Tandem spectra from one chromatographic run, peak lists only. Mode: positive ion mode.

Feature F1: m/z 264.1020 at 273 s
# M/Z height
264.1019 1000
262.0982 131
217.0746 67
190.0592 86
151.0467 80
136.0066 46
128.0431 45
120.0809 90
91.0537 124

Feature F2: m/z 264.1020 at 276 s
# M/Z height
264.1019 1000
262.0972 410
182.0500 82
142.0414 83
91.0542 75

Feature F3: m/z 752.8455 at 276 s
# M/Z height
508.2231 142
386.1631 144
266.0988 20
264.1021 1000

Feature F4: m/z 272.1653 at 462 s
# M/Z height
272.1633 1000
174.0901 413
102.0544 850
74.0600 71
69.0701 53

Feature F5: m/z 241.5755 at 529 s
# M/Z height
173.0826 1000
159.0674 781
119.0485 69

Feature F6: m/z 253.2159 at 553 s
# M/Z height
198.0914 293
184.0757 1000
144.0811 71

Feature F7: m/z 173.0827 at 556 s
# M/Z height
173.0825 1000
144.0801 803
130.0644 166
117.0691 41
91.0538 23

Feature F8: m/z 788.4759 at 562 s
# M/Z height
533.3145 145
296.1622 33
279.1548 170
278.1516 1000

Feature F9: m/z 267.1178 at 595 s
# M/Z height
198.0914 109
184.0752 139
172.0758 271
159.0672 1000
119.0487 88

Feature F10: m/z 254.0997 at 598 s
# M/Z height
212.1057 62
198.0910 258
186.0911 119
184.0754 516
173.0832 1000
144.0806 160
118.9205 54

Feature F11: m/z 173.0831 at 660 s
# M/Z height
173.0832 1000
144.0804 925
130.0645 146
117.0698 51
77.0391 31

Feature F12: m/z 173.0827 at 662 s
# M/Z height
173.0829 1000
144.0803 855
130.0648 175
117.0687 64
91.0538 24

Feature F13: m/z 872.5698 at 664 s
# M/Z height
589.3762 179
324.1934 38
307.1861 185
306.1826 1000

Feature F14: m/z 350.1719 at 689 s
# M/Z height
350.1724 447
138.0497 225
136.0520 1000
124.1119 430
81.0697 42

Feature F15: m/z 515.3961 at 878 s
# M/Z height
515.3956 287
387.2412 155
350.2574 1000
331.2152 48
313.2051 105
295.1939 179
231.1426 353
223.0486 190
131.0010 115
112.0278 215

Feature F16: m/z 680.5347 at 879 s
# M/Z height
515.3957 355
387.2411 35
359.2619 12
353.2657 1000
350.7592 380
350.2574 896
313.2737 14
295.1943 14
231.1424 135
115.0863 23

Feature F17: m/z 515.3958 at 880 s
# M/Z height
515.3962 302
387.2419 178
350.2578 1000
313.2051 106
295.1943 199
231.1428 340
223.0486 195
131.0012 125
112.0279 248
85.1007 51

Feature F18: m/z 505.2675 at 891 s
# M/Z height
505.2670 392
162.0675 45
138.0491 145
136.0521 1000
124.1120 236
81.0695 19

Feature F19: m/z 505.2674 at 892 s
# M/Z height
505.2671 424
138.0494 139
136.0523 1000
124.1119 249
81.0698 22

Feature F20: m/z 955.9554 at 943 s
# M/Z height
637.3055 1000
581.2428 317
525.1798 28

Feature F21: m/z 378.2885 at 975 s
# M/Z height
378.2878 1000
359.2467 61
341.2350 183
323.2249 220
223.0491 80
131.0009 335
112.0283 173
95.0850 86

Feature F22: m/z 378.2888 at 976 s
# M/Z height
378.2882 1000
323.2251 260
223.0477 81
131.0008 362

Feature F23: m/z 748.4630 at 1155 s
# M/Z height
731.4350 198
463.2880 54
119.0858 1000

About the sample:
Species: Burkholderia ambifaria
MS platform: impact II
Preparation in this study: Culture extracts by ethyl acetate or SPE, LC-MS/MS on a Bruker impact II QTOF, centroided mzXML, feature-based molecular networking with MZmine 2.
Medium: LB
Strain: HI4274
Extract: ethyl acetate
Treatment: untreated control
Time: 24 h
Data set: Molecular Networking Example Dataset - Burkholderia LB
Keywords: Burkholderia, ornibactin
